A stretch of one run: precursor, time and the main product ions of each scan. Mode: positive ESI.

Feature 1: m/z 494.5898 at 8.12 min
- over 50%: 196.1701; 205.1608; 208.1699; 263.7065; 312.3045; 362.9261; 368.2180; 413.2205; 435.2342; 451.3298; 463.4004; 476.3565; 478.4041; 486.3707

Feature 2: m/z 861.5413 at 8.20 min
- over 50%: 313.2705; 497.3063; 859.4746
- 15 to 50%: 175.0454; 221.1584; 265.1621; 305.1791; 440.4378; 464.3040; 498.3073; 653.3889; 735.4862; 831.5317; 859.5194

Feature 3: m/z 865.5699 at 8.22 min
- over 50%: 863.5115
- 15 to 50%: 497.3028
- up to 15%: 181.0510; 391.2061; 430.9361; 499.3246; 586.1619; 589.4809; 609.2834; 669.3505; 775.4193; 777.4362; 861.4940; 863.6964

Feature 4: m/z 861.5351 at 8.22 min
- over 50%: 497.3112; 498.3168; 859.5447
- 15 to 50%: 174.0599; 313.1349; 313.2722; 389.1944; 455.2820; 610.2864; 625.3486; 653.3898; 654.3893; 777.4451; 859.4820

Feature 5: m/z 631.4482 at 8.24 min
- over 50%: 203.0534; 613.4034
- 15 to 50%: 411.3609; 467.3801; 614.4059
- up to 15%: 204.0557; 299.2067; 313.2726; 331.2362; 332.3017; 397.7309; 412.3716; 612.4102; 629.9184

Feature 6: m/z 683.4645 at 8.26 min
- over 50%: 140.0455; 163.0766; 169.0895; 243.0878; 313.2702; 314.2889; 325.2767; 373.2052; 531.9012; 543.4492; 614.4255; 658.3782; 680.4296; 681.4142

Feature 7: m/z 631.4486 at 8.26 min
- over 50%: 203.0544; 613.4033
- 15 to 50%: 158.9663; 204.0566; 226.9572; 411.3570; 430.9151; 615.4119; 628.5009
- up to 15%: 199.1545; 333.1473; 359.2541; 371.0633; 432.2496

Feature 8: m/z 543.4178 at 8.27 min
- over 50%: 132.0992; 185.1077; 202.9973; 226.9449; 451.8899; 455.2206; 463.2538; 477.0289; 499.3696; 503.3704; 512.7842; 540.2833
- 15 to 50%: 422.3089; 501.3648

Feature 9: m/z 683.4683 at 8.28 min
- over 50%: 313.2766; 431.2003; 497.3102
- 15 to 50%: 94.0689; 207.1115; 224.1629; 263.1279; 344.1980; 348.2520; 360.3751; 389.2216; 613.3949; 669.4313; 681.4335

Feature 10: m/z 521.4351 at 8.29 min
- over 50%: 200.0625; 264.2706; 475.2705; 506.4875; 519.2476; 519.3666; 519.4434
- 15 to 50%: 209.1410; 250.2523; 255.0541; 271.1603; 409.1970; 451.2815; 457.3731

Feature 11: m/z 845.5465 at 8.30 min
- over 50%: 226.9534; 313.2766; 843.4818
- 15 to 50%: 177.1391; 288.9220; 475.3269; 476.3208; 483.2417; 498.3161; 499.3385; 589.2961; 645.4755; 662.4483; 841.5446

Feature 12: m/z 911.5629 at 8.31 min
- over 50%: 437.1874; 497.3048; 698.4530; 909.5446
- 15 to 50%: 163.0741; 313.2711; 315.0999; 530.3605; 543.3926; 603.2733; 697.4555; 749.4520; 848.6363; 867.4821

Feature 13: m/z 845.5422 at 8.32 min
- over 50%: 497.3095
- 15 to 50%: 190.0977; 225.0367; 300.2045; 313.1783; 313.2720; 314.2751; 373.2028; 376.2095; 475.3228; 486.2558; 663.4825; 672.8337; 844.0135

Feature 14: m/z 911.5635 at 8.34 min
- over 50%: 437.2012; 497.3015; 832.5198
- 15 to 50%: 226.9562; 313.2726; 362.9262; 569.3196; 597.0704; 697.4713; 831.5292; 843.4910; 845.5157; 848.4961; 909.5507

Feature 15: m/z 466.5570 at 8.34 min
- over 50%: 223.1457; 228.0859; 239.1675; 287.1599; 316.2765; 316.6800; 337.1329; 373.1664; 375.1650; 430.2632; 463.7774; 464.2489; 464.7395; 464.7807

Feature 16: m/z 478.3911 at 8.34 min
- over 50%: 432.3281
- 15 to 50%: 433.3287
- up to 15%: 181.0323; 207.2180; 219.2189; 315.3147; 318.8151; 346.3431; 369.3414; 397.3443; 404.3182; 458.7477; 471.3324; 475.3253

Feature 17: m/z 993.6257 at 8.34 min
- over 50%: 167.0675; 197.1384; 276.9085; 406.1406; 424.2134; 497.3320; 500.3520; 554.3867; 593.2939; 614.3711; 659.3570; 662.3525; 854.4616; 990.4879

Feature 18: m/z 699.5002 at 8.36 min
- over 50%: 313.2675; 443.2248; 497.3113
- 15 to 50%: 103.0345; 140.0435; 243.0852; 305.1808; 444.2271; 496.7376; 517.3754; 543.3137; 554.2590; 611.9422; 697.4691

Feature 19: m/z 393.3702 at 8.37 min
- over 50%: 123.1192; 157.1030; 158.1032; 159.1163
- 15 to 50%: 110.1056; 149.0238; 211.1588; 213.1615; 239.1802; 251.1201; 253.1960; 270.2378; 331.1971; 353.2798

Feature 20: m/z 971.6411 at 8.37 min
- over 50%: 629.4793
- 15 to 50%: 281.1914; 300.2013; 313.2750; 314.2721; 373.2335; 391.2492; 611.4719; 630.4822; 631.4879; 791.5251
- up to 15%: 299.2005; 559.3755; 792.5287

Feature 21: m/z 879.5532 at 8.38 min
- over 50%: 313.2708; 497.3078; 737.4044; 877.5101
- 15 to 50%: 158.9692; 405.1879; 415.1522; 498.3273; 553.2582; 613.3521; 791.4185; 809.4431; 810.4562; 876.5481

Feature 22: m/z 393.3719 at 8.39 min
- over 50%: 157.1014
- 15 to 50%: 142.0756; 143.0877; 158.1048; 159.1172; 255.2100; 259.0482
- up to 15%: 125.1340; 153.0616; 167.0325; 213.1599; 251.0819; 271.1442; 352.2111

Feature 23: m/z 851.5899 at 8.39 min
- over 50%: 849.5293
- 15 to 50%: 226.9601; 256.9654; 301.2190; 313.2625; 497.3033; 553.2524; 593.2818; 675.4584; 790.5099; 847.5103; 848.5187
- up to 15%: 376.2220; 498.3037

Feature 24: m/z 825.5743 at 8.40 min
- over 50%: 313.2710
- 15 to 50%: 297.1837; 315.1935; 475.3338; 645.4661; 646.4577; 648.4946; 663.4847; 821.5123; 823.4529; 823.5241; 825.5839
- up to 15%: 419.2766; 647.4719

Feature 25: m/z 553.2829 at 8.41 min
- over 50%: 551.3509
- 15 to 50%: 142.9449; 161.1059; 281.1270; 352.1843; 397.8304; 423.6924; 439.2986; 476.3037; 488.1225; 505.2520; 515.3019; 533.2882; 536.9705

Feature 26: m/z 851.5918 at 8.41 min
- over 50%: 849.5292
- 15 to 50%: 313.2682; 315.1058; 375.2166; 377.2352; 433.2889; 497.3073; 553.2459; 847.5275; 848.5129
- up to 15%: 319.0989; 378.2350; 425.2789; 693.4096

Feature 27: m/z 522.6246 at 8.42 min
- over 50%: 264.2695; 270.2831; 270.3322; 278.2839; 281.2225; 326.1465; 365.2150; 445.3874; 455.2549; 502.8575; 505.8514; 506.5140; 519.3660; 520.5864

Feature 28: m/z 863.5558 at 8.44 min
- over 50%: 313.2765; 497.3097; 861.5072; 861.5271
- 15 to 50%: 185.0446; 294.9326; 301.0926; 314.2771; 373.1054; 511.3300; 665.3931; 737.3909; 777.4420; 859.5414

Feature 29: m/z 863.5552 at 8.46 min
- over 50%: 497.3091; 861.5143
- 15 to 50%: 184.0709; 226.9543; 301.0920; 313.2737; 389.1916; 498.3135; 569.4003; 860.5463
- up to 15%: 314.2784; 391.2114; 434.2769; 639.3716

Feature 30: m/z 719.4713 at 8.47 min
- over 50%: 314.2757; 497.3116; 716.4294
- 15 to 50%: 178.9953; 186.0757; 186.0974; 204.0905; 245.1116; 246.1307; 313.2718; 463.1957; 715.4189; 717.4034; 717.4362

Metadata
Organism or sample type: Cyanobacteria
Instrument: maXis
Preparation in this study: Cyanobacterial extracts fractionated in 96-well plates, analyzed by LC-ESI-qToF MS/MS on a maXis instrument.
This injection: method: LC-ESI-qToF MS/MS, maXis
Data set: Cyanobacteria
